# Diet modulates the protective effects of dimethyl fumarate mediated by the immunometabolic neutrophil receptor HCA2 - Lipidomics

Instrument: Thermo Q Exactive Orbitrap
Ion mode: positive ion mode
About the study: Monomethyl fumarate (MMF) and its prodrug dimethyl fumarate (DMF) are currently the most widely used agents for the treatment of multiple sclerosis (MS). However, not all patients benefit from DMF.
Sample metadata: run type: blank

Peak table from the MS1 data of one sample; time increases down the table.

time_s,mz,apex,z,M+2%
753,290.014,1.1e5,-,-
753,283.029,1.0e5,-,-
753,916.742,1.0e5,-,-
753,268.977,9.9e4,-,-
753,702.861,9.8e4,-,-
753,415.126,6.7e4,-,-
753,686.198,6.6e4,-,-
753,281.141,6.3e4,-,-
755,324.985,2.5e5,-,-
755,563.163,2.4e5,1,39
755,416.035,2.3e5,-,-
755,401.074,1.6e5,-,-
755,325.076,1.5e5,-,-
755,393.298,1.3e5,-,-
755,563.072,1.2e5,-,-
755,417.032,1.1e5,-,-
755,327.055,9.5e4,-,-
755,540.888,7.3e4,-,-
755,300.060,7.1e4,-,-
755,447.080,6.0e4,-,-
756,800.243,1.9e5,1,-
756,605.474,1.8e5,-,-
756,675.515,1.6e5,1,-
756,566.886,1.4e5,-,-
756,852.852,1.2e5,-,-
756,818.185,1.2e5,-,-
756,600.518,1.1e5,-,-
756,648.890,1.0e5,-,-
756,634.875,9.7e4,-,-
758,589.478,1.4e5,-,-
758,608.874,7.3e4,-,-
759,838.837,4.4e4,-,-
761,434.901,4.4e4,-,-
761,394.302,2.4e4,-,-
763,454.886,2.1e4,-,-
768,1221.352,1.1e5,1,71
768,646.527,3.0e4,1,-
769,1220.351,8.6e4,-,-
769,577.483,5.5e4,1,-
769,615.499,5.0e4,1,-
772,631.578,6.0e4,1,15
772,609.596,2.5e4,1,-
775,641.515,3.3e4,1,-
777,892.213,2.3e4,1,60
780,605.479,6.9e4,1,8
780,872.725,3.9e4,1,19
780,600.523,3.6e4,-,-
783,574.544,6.0e4,1,-
785,734.655,4.4e4,1,12
785,788.619,2.7e4,1,-
789,555.421,3.7e4,1,-
789,534.492,3.4e4,1,-
791,539.447,4.3e4,1,13
800,681.226,5.2e4,-,-
800,819.453,5.1e4,-,-
800,632.581,4.4e4,-,-
800,842.828,3.1e4,-,-
800,424.895,2.1e4,-,-
801,577.479,1.2e5,1,-
801,633.613,9.2e4,1,-
801,1165.028,8.2e4,1,-
801,1000.814,8.2e4,1,-
801,651.480,5.8e4,-,-
801,672.506,4.6e4,-,-
801,685.206,4.3e4,-,-
801,276.196,3.6e4,-,-
801,1086.448,3.4e4,-,-
801,493.479,3.4e4,-,-
801,512.416,2.8e4,-,-
801,407.142,2.1e4,-,-
802,746.512,2.5e5,1,13
802,882.487,2.4e5,1,-
802,668.497,2.1e5,1,33
802,814.500,2.0e5,1,-
802,1214.060,1.7e5,1,33
802,695.515,1.5e5,1,-
802,950.474,1.4e5,1,-
802,608.525,1.2e5,-,-
802,625.505,1.1e5,-,-
802,1266.073,1.1e5,1,-
802,1193.131,1.0e5,1,-
802,896.503,1.0e5,1,-
802,872.458,9.9e4,1,36
802,760.528,7.9e4,1,-
802,692.541,6.8e4,-,-
802,940.445,6.6e4,-,-
802,964.491,6.4e4,-,-
802,689.534,6.2e4,-,-
802,1018.462,5.9e4,-,-
802,677.519,5.4e4,-,-
802,831.491,5.3e4,-,-
802,1076.420,3.8e4,-,-
802,598.846,3.6e4,-,-
802,753.473,3.6e4,-,-
802,1100.463,3.4e4,-,-
802,681.483,3.4e4,-,-
802,299.518,3.3e4,-,-
802,316.954,3.1e4,-,-
802,926.704,2.9e4,-,-
802,339.344,2.7e4,-,-
